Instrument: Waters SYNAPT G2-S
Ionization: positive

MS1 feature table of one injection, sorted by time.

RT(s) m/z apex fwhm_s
1291 347.273 3.6e2 3
1292 636.300 7.0e2 5
1292 564.327 4.3e2 4
1292 270.313 3.9e2 3
1292 328.341 3.8e2 5
1292 626.250 3.4e2 2
1292 268.264 3.7e2 8
1293 332.231 3.4e2 4
1293 528.880 4.4e2 5
1293 485.115 4.2e2 6
1293 388.253 4.2e2 5
1293 637.299 4.1e2 4
1293 519.314 3.5e2 3
1295 279.093 5.3e2 5
1296 397.298 4.8e2 1
1296 563.347 4.5e2 4
1296 332.226 4.3e2 5
1296 341.275 4.1e2 2
1296 373.098 4.0e2 7
1296 452.821 3.6e2 10
1297 407.222 6.3e2 10
1297 388.251 3.6e2 1
1297 536.881 3.9e2 8
1297 564.349 3.8e2 1
1297 411.296 3.7e2 3
1297 307.311 3.5e2 10
1297 270.315 5.1e2 2
1297 396.263 4.6e2 2
1297 294.692 4.1e2 7
1297 444.351 3.9e2 15
1297 303.740 3.8e2 3
1298 544.307 5.1e2 7
1298 283.051 5.0e2 2
1298 431.069 3.5e2 3
1298 317.699 4.1e2 9
1299 504.322 3.5e2 3
1299 410.792 4.9e2 12
1299 468.124 4.4e2 3
1299 451.823 4.3e2 3
1300 434.234 5.7e2 6
1300 341.273 5.2e2 5
1300 507.343 4.6e2 4
1300 260.165 4.4e2 3
1300 281.296 3.9e2 16
1300 537.380 3.8e2 3
1300 382.302 3.6e2 2
1300 490.415 5.2e2 2
1300 404.809 3.8e2 1
1300 544.310 4.6e2 1
1300 363.286 4.0e2 4
1300 549.332 6.7e2 14
1301 503.320 4.6e2 2
1301 395.106 4.6e2 4
1301 419.224 3.8e2 2
1301 170.130 6.8e2 2
1301 254.165 3.7e2 7
1301 466.817 4.9e2 2
1301 451.312 3.8e2 4
1301 506.846 3.6e2 3
1301 564.327 3.6e2 3
1302 564.335 4.3e2 2
1302 388.253 3.6e2 2
1302 559.886 3.4e2 14
1302 488.355 3.7e2 2
1302 545.341 5.3e2 3
1302 588.380 5.0e2 19
1302 474.326 5.0e2 4
1302 536.876 4.2e2 2
1302 347.315 4.9e2 7
1302 563.425 3.5e2 3
1303 551.389 5.4e2 2
1303 466.822 4.0e2 2
1303 382.295 3.7e2 7
1303 301.286 4.8e2 5
1303 536.880 3.9e2 1
1303 395.760 6.6e2 1
1303 485.114 4.5e2 5
1303 282.051 3.9e2 1
1303 352.198 3.4e2 5
1304 332.225 4.0e2 1
1304 373.100 3.9e2 3
1304 374.256 4.1e2 6
1304 351.339 3.4e2 8
1304 564.332 4.6e2 3
1304 270.318 4.5e2 3
1304 357.070 3.4e2 10
1304 353.055 6.2e2 3
1304 282.053 5.3e2 8
1304 466.817 4.7e2 3
1304 397.300 4.3e2 6
1304 658.221 3.6e2 5
1305 581.155 3.6e2 8
1305 444.305 3.5e2 3
1305 544.844 4.3e2 3
1305 453.424 5.0e2 4
1306 479.261 4.1e2 2
1307 329.252 5.7e2 2
1307 636.301 5.7e2 4
1307 230.249 5.2e2 10
1307 562.318 4.1e2 1
1307 367.927 3.4e2 4
1308 229.086 3.5e2 5
1308 559.388 5.8e2 4
1308 479.269 3.9e2 7
1310 404.311 4.4e2 5
1310 559.379 3.9e2 4
1310 552.378 3.6e2 4
1311 658.218 4.0e2 4
1311 329.320 4.3e2 2
1311 544.306 5.2e2 3
1311 474.330 4.6e2 4
1311 588.372 4.6e2 4
1311 332.229 3.8e2 4
1311 341.273 4.8e2 7
1311 500.283 3.5e2 5
1311 317.700 3.4e2 10
1312 528.881 5.0e2 2
1312 373.255 4.7e2 5
1312 294.219 4.2e2 6
1312 544.378 3.6e2 2
1312 397.300 3.9e2 1
1312 559.385 6.1e2 6
1312 562.316 4.6e2 5
1312 500.276 3.4e2 2
1312 341.270 3.4e2 2
1312 550.317 6.1e2 2
1313 381.802 6.3e2 4
1313 395.101 4.2e2 2
1313 479.261 3.5e2 7
1313 357.067 4.1e2 2
1314 507.326 4.3e2 4
1314 435.243 4.2e2 5
1314 336.346 4.4e2 8
1314 564.334 4.0e2 3
1314 551.888 4.8e2 3
1314 353.059 4.7e2 5
1315 489.264 5.3e2 5
1315 474.325 5.1e2 6
1315 404.807 4.1e2 9
1316 347.317 3.5e2 5
1316 551.390 5.0e2 3
1316 451.819 3.4e2 6
1316 383.272 3.6e2 3
1317 427.408 5.3e2 2
1317 372.103 5.1e2 7
1317 355.371 3.5e2 2
1317 337.358 5.2e2 8
1317 297.047 5.0e2 5
1317 503.324 4.5e2 3
1317 488.352 4.3e2 5
1317 530.383 4.2e2 1
1317 281.296 3.5e2 5
1317 335.126 4.7e2 11
1317 395.762 6.6e2 11
1317 59.061 6.1e2 2
1317 452.821 4.9e2 8
1317 485.113 3.6e2 9
1317 404.307 6.0e2 8
1317 549.333 5.5e2 5
1317 426.078 4.8e2 8
1317 637.302 4.6e2 2
1317 562.319 3.5e2 4
1317 435.237 3.4e2 2
1318 383.269 5.0e2 8
1318 382.293 4.3e2 7
1318 500.279 3.5e2 3
1318 329.251 6.1e2 2
1318 311.125 4.9e2 2
1318 282.053 4.7e2 6
1319 453.425 4.8e2 11
1319 588.377 6.7e2 1
1319 407.222 6.6e2 4
1319 335.127 5.0e2 8
1319 332.229 5.1e2 2
1319 563.346 4.7e2 5
1319 311.128 4.1e2 8
1319 373.099 3.9e2 4
1320 260.165 4.3e2 2
1320 329.251 4.0e2 7
1320 283.050 3.6e2 8
1320 657.218 6.6e2 4
1320 545.342 3.5e2 3
1320 350.333 3.5e2 8
1320 552.378 3.4e2 8
1321 341.272 5.0e2 4
1321 544.301 4.2e2 5
1321 416.039 4.1e2 1
1321 564.329 4.0e2 2
1321 636.297 6.9e2 5
1321 507.319 6.6e2 5
1321 475.248 4.2e2 3
1321 353.061 3.9e2 3
1321 410.793 6.2e2 3
1321 435.238 4.2e2 6
1322 353.350 5.2e2 4
1322 395.102 4.7e2 3
1322 256.264 3.6e2 6
1322 454.434 5.3e2 4
1322 356.071 5.1e2 9
1322 636.305 3.9e2 3
